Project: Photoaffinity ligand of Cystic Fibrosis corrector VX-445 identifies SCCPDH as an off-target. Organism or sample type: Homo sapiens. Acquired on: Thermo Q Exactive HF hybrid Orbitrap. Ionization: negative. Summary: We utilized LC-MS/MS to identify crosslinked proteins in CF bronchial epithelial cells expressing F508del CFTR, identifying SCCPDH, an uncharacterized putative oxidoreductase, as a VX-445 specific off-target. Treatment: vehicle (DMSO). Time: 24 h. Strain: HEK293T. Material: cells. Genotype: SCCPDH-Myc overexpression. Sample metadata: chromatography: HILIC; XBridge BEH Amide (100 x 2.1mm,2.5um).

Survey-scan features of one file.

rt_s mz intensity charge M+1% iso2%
426 244.960 1.2e5 - - -
426 356.953 4.7e4 - - -
426 305.079 3.2e4 - - -
426 378.935 3.2e4 - - -
426 216.854 4.3e4 - - -
426 91.030 2.6e4 - - -
427 178.972 7.4e4 - - -
427 312.948 2.4e4 - - -
428 217.119 3.2e4 - - -
430 106.041 4.2e4 - - -
431 144.923 1.9e5 - - -
431 434.215 2.9e4 - - -
433 146.965 4.3e4 - - -
433 115.920 2.2e5 - - -
433 127.051 7.8e4 1 9 -
434 171.946 4.0e4 - - -
434 116.920 2.8e4 - - -
434 118.923 4.3e4 - - -
434 173.926 3.2e4 - - -
436 347.075 3.3e4 - - -
437 171.077 2.6e4 - - -
437 203.028 1.5e5 - - -
437 430.157 9.8e4 1 18 -
437 192.033 4.8e4 - - -
437 374.094 5.6e4 - - -
437 231.099 1.5e5 - - -
437 252.026 4.8e4 - - -
438 215.103 6.0e4 - - -
438 152.996 3.5e4 - - -
438 468.119 2.9e4 - - -
438 96.970 1.1e5 - - -
438 230.043 2.5e4 - - -
438 118.926 3.8e4 - - -
439 203.028 1.8e5 - - -
439 135.029 1.4e5 - - -
439 176.009 5.7e4 - - -
439 304.984 2.8e4 - - -
439 275.065 2.7e4 - - -
439 200.973 1.3e5 - - -
439 260.095 7.5e4 - - -
439 273.017 3.0e4 - - -
439 334.998 2.4e4 - - -
439 240.021 7.6e4 - - -
439 170.987 4.7e4 - - -
439 317.007 3.6e4 - - -
439 216.028 3.3e4 - - -
439 229.937 3.1e4 - - -
439 469.030 2.7e4 - - -
439 237.109 8.5e4 - - -
439 144.991 5.0e4 - - -
439 412.087 4.4e4 - - -
439 235.003 4.1e4 - - -
439 159.077 4.1e4 - - -
439 325.998 4.0e4 - - -
439 147.029 3.6e4 - - -
439 252.994 3.3e4 - - -
439 468.199 3.1e4 - - -
439 194.988 2.6e4 - - -
439 72.993 2.5e4 - - -
440 302.021 1.3e5 1 13 -
440 378.037 1.1e5 1 16 -
440 409.079 7.3e4 - - -
440 410.087 5.1e4 - - -
440 238.010 4.9e4 - - -
440 400.132 4.7e4 - - -
440 553.128 3.4e4 - - -
440 291.024 2.9e4 - - -
440 327.079 7.9e4 - - -
440 217.976 7.8e4 - - -
440 245.095 6.0e4 - - -
440 337.035 3.8e4 - - -
440 478.074 3.1e4 - - -
440 351.009 3.0e4 - - -
440 217.013 2.8e4 - - -
440 128.996 2.7e4 - - -
440 207.947 2.6e4 - - -
440 99.926 1.5e5 - - -
440 202.997 1.0e5 - - -
440 119.047 5.0e4 - - -
440 267.010 4.2e4 - - -
440 341.004 4.1e4 - - -
440 327.005 3.8e4 - - -
440 332.032 3.6e4 - - -
440 256.985 3.6e4 - - -
440 308.998 3.5e4 - - -
440 128.035 3.1e4 - - -
440 286.027 2.8e4 - - -
440 250.995 2.6e4 - - -
440 437.023 2.5e4 - - -
440 154.992 2.5e4 - - -
440 289.012 2.4e4 - - -
440 170.991 2.7e5 - - -
440 96.970 1.2e5 - - -
440 304.079 9.9e4 1 15 -
440 72.009 6.6e4 - - -
440 259.979 5.9e4 1 27 -
440 155.975 5.4e4 - - -
440 114.933 4.6e4 - - -
440 209.004 3.7e4 - - -
440 349.013 2.8e4 - - -
440 401.006 2.7e4 - - -
441 173.093 1.6e5 1 8 -
441 92.996 1.1e5 - - -
441 185.006 4.3e4 - - -
441 355.020 3.5e4 - - -
441 262.974 3.5e4 - - -
441 188.981 3.1e4 - - -
441 291.029 2.9e4 - - -
441 177.033 4.3e4 - - -
441 173.986 3.8e4 - - -
441 176.998 3.3e4 - - -
441 127.001 3.1e4 - - -
441 383.015 3.1e4 - - -
441 142.050 4.5e4 - - -
441 316.985 3.0e4 - - -
441 299.016 2.9e4 - - -
441 903.466 5.4e4 2 110 -
441 291.007 4.3e4 - - -
442 130.992 3.8e4 - - -
442 146.987 3.6e4 - - -
442 203.103 3.1e4 - - -
442 116.071 4.0e4 - - -
442 301.102 3.2e4 - - -
442 272.995 3.8e4 - - -
442 399.010 2.5e4 - - -
443 277.051 6.2e4 - - -
443 239.077 5.5e4 - - -
443 358.136 1.7e5 1 17 -
443 241.010 3.8e4 - - -
443 305.023 2.7e4 - - -
444 302.073 8.8e4 - - -
444 149.045 3.0e4 - - -
444 275.054 1.7e5 - - -
445 186.038 1.6e5 - - -
445 292.000 2.9e4 - - -
445 243.099 2.0e5 - - -
445 105.019 3.3e4 - - -
445 135.029 2.4e5 - - -
445 187.941 1.5e5 - - -
445 232.932 6.7e4 1 21 -
445 220.988 3.4e4 - - -
446 260.958 1.1e5 - - -
446 112.040 5.8e4 - - -
446 190.018 4.9e4 - - -
446 194.905 4.8e4 - - -
446 285.001 3.1e4 - - -
446 216.087 2.6e4 - - -
446 156.947 2.8e4 - - -
446 390.871 2.6e4 - - -
447 115.003 1.0e5 - - -
447 191.019 4.2e4 - - -
447 138.984 1.4e5 - - -
447 219.955 4.2e4 - - -
447 136.891 3.2e4 - - -
447 134.894 9.5e4 - - -
448 321.050 6.0e4 1 12 -
448 110.024 4.9e4 - - -
448 402.985 4.1e4 - - -
448 448.006 3.9e4 - - -
448 374.094 3.1e4 - - -
448 240.051 9.4e4 - - -
448 347.075 2.9e4 - - -
448 250.982 2.5e4 - - -
448 138.984 1.3e5 - - -
448 410.032 5.2e4 - - -
449 372.974 4.2e4 - - -
449 364.027 3.1e4 - - -
450 419.988 7.5e4 1 18 -
451 663.116 3.1e4 - - -
451 418.980 3.0e4 - - -
452 194.012 4.6e4 - - -
452 144.923 1.2e5 - - -
453 290.088 4.4e4 1 16 -
455 211.001 3.4e4 - - -
456 229.083 3.1e4 - - -
456 118.923 3.2e4 - - -
457 115.920 1.5e5 - - -
459 106.041 3.7e4 - - -
460 146.965 4.1e4 - - -
460 173.926 2.6e4 - - -
462 377.086 5.2e4 1 15 34
463 387.115 1.6e5 1 16 -
463 213.049 1.1e5 1 8 -
463 404.105 6.7e4 1 14 -
463 230.039 3.2e4 - - -
463 381.101 2.6e4 - - -
464 203.020 2.8e4 - - -
464 243.099 2.6e4 - - -
464 313.113 2.6e5 1 10 -
464 487.179 1.8e5 1 16 5
464 341.109 4.7e4 - - -
464 481.164 3.9e4 1 21 -
464 265.021 3.8e4 - - -
464 491.120 3.3e4 1 22 64
464 181.028 2.8e4 - - -
464 285.990 2.8e4 - - -
464 337.042 2.7e4 - - -
464 168.990 1.8e5 - - -
464 135.029 1.5e5 - - -
464 115.003 7.6e4 - - -
464 331.996 5.2e4 1 23 -
464 244.987 4.0e4 - - -
464 432.059 3.8e4 - - -
464 636.182 2.9e4 - - -
465 291.131 1.4e5 1 11 -
465 164.038 3.2e4 - - -
465 336.079 5.7e4 - - -
465 243.039 2.8e4 - - -
465 314.097 1.9e5 1 12 -
465 491.096 4.9e4 - - -
465 182.986 4.7e4 - - -
466 488.162 1.1e5 1 24 -
466 200.997 3.9e4 - - -
466 292.115 3.4e4 - - -
466 201.088 3.0e4 - - -
466 84.045 3.0e4 - - -
466 129.038 2.1e5 - - -
466 101.072 7.1e4 - - -
466 346.034 6.8e4 - - -
466 359.045 3.8e4 - - -
467 109.040 6.9e4 - - -
467 276.992 2.6e4 - - -
467 118.050 1.6e5 - - -
467 235.003 4.3e4 - - -
467 348.035 4.2e4 - - -
467 452.171 4.3e4 - - -
468 170.990 1.6e5 - - -
468 94.995 7.1e4 - - -
468 153.000 5.8e4 - - -
468 214.033 5.2e4 - - -
468 371.001 4.0e4 - - -
468 176.997 3.7e4 - - -
468 381.019 3.3e4 - - -
468 147.042 1.6e5 - - -
468 349.019 6.9e4 - - -
468 267.010 4.3e4 - - -
468 146.987 4.3e4 - - -
468 317.007 4.1e4 - - -
468 349.013 3.5e4 - - -
468 94.005 2.8e4 - - -
468 246.987 2.5e4 - - -
468 331.022 2.5e4 - - -
468 233.004 2.4e4 - - -
468 101.024 3.8e4 - - -
468 351.014 3.4e4 - - -
468 334.997 3.1e4 - - -
468 111.008 3.0e4 - - -
468 338.066 2.9e4 - - -
469 369.000 6.2e4 - - -
469 185.006 6.0e4 - - -
469 413.006 3.0e4 - - -
469 145.611 2.9e4 - - -
469 120.993 2.6e4 - - -
469 128.996 2.6e4 - - -
469 254.990 2.5e4 - - -
469 78.959 2.2e5 - - -
469 293.099 1.3e5 - - -
469 115.003 9.9e4 - - -
469 202.997 8.1e4 - - -
469 134.017 7.7e4 - - -
469 129.019 6.3e4 - - -
469 367.004 4.0e4 - - -
469 401.005 3.0e4 - - -
469 71.014 2.4e4 - - -
469 346.011 1.4e5 - - -
469 232.932 4.8e4 - - -
469 235.003 4.7e4 - - -
469 331.055 4.4e4 - - -
469 240.051 3.4e4 - - -
469 217.013 3.3e4 - - -
469 399.010 3.0e4 - - -
469 538.036 3.0e4 - - -
469 228.996 2.8e4 - - -
469 229.937 2.5e4 - - -
469 168.027 8.0e4 - - -
469 250.995 2.7e4 - - -
470 191.019 2.0e5 - - -
470 266.005 7.1e4 - - -
470 420.199 5.9e4 - - -
470 220.988 5.8e4 - - -
470 353.037 3.2e4 - - -
470 246.974 2.9e4 - - -
470 465.018 2.6e4 - - -
470 302.052 1.4e5 1 21 -
470 184.970 3.3e4 - - -
470 104.060 2.8e4 - - -
470 211.006 2.6e4 - - -
470 316.084 8.0e4 - - -
470 484.116 4.1e4 - - -
470 227.960 3.4e4 - - -
470 437.023 3.3e4 - - -
470 146.481 2.8e4 - - -
470 78.959 2.4e5 - - -
470 106.041 9.2e4 - - -
470 246.971 4.4e4 - - -
470 299.016 3.3e4 - - -
470 171.006 3.2e4 - - -
470 129.032 3.0e4 - - -
470 455.014 2.6e4 - - -
471 183.970 2.6e5 - - -
471 146.064 1.5e5 - - -
471 347.019 1.3e5 - - -
471 188.981 3.8e4 - - -
471 165.959 3.6e4 - - -
471 516.053 2.9e4 - - -
471 435.040 2.5e4 - - -
471 390.870 2.4e4 - - -
471 316.044 1.0e5 - - -
471 118.917 6.0e4 - - -
471 134.047 5.9e4 - - -
471 244.023 5.5e4 - - -
471 515.046 4.3e4 - - -
471 285.001 4.1e4 - - -
471 180.990 2.6e4 - - -
471 172.121 2.4e4 - - -
471 337.063 1.9e5 - - -
471 187.941 9.3e4 - - -
471 201.981 7.5e4 - - -
471 74.025 5.7e4 - - -
471 319.002 3.1e4 - - -
471 218.992 2.5e4 - - -
471 338.026 7.0e4 - - -
471 252.994 5.3e4 - - -
471 344.979 3.3e4 - - -
471 276.991 2.7e4 - - -
471 93.009 2.6e4 - - -
472 268.916 5.7e4 - - -
472 331.046 5.2e4 - - -
472 223.000 2.8e4 - - -
472 338.989 2.5e4 - - -
472 343.995 5.3e4 - - -
472 128.032 2.5e4 - - -
472 286.974 1.0e5 - - -
472 146.052 2.7e4 - - -
472 116.025 2.7e4 - - -
472 506.098 4.1e4 - - -
472 491.094 2.6e4 - - -
473 414.079 7.8e4 - - -
473 344.969 6.5e4 - - -
473 415.041 3.6e4 - - -
474 106.041 8.2e4 - - -
474 243.028 3.1e4 - - -
475 131.046 1.5e5 - - -
475 231.023 2.6e4 - - -
476 403.149 5.0e4 1 17 -
477 144.991 2.5e4 - - -
477 113.035 4.6e4 - - -
477 217.083 4.6e4 - - -
478 213.017 4.6e4 - - -
478 370.089 2.6e4 - - -
478 91.030 2.4e4 - - -
478 242.080 1.9e5 1 7 -
480 88.040 4.0e4 - - -
480 112.985 2.7e5 - - -
480 195.008 1.4e5 - - -
482 359.169 2.9e4 1 17 -
482 207.931 2.4e4 - - -
486 115.920 9.3e4 - - -
486 134.864 2.7e4 - - -
486 173.926 2.5e4 - - -
486 146.938 4.2e4 - - -
486 112.985 2.6e5 - - -
486 146.965 4.8e4 - - -
486 383.115 4.5e4 1 16 -
486 91.030 2.4e4 - - -
487 131.082 1.1e5 1 6 -
487 174.956 1.1e5 - - -
487 174.088 9.2e4 1 6 -
487 112.985 2.6e5 - - -
488 132.867 4.4e4 - - -
489 203.067 3.4e4 - - -
489 154.027 2.5e4 - - -
491 238.994 5.6e4 - - -
491 365.002 3.9e4 - - -
491 386.063 5.2e4 1 13 -
491 343.020 2.2e5 1 6 -
492 78.959 1.7e5 - - -
492 305.028 2.8e4 - - -
492 228.996 2.6e4 - - -
492 138.984 1.2e5 - - -
492 270.932 1.1e5 - - -
492 500.073 4.3e4 - - -
492 173.010 2.5e4 - - -
493 128.035 2.4e5 - - -
493 191.019 1.4e5 - - -
494 521.133 1.3e5 1 18 -
494 138.984 1.8e5 - - -
495 106.040 5.8e4 - - -
495 317.007 4.0e4 - - -
495 334.998 2.6e4 - - -
495 686.143 5.1e4 - - -
495 134.046 5.7e4 - - -
495 306.057 2.8e4 - - -
495 920.247 3.7e4 - - -
495 325.991 3.1e4 - - -
496 232.932 3.5e4 - - -
496 306.063 6.9e4 - - -
496 305.980 3.5e4 - - -
496 152.996 2.6e4 - - -
496 308.081 2.4e5 - - -
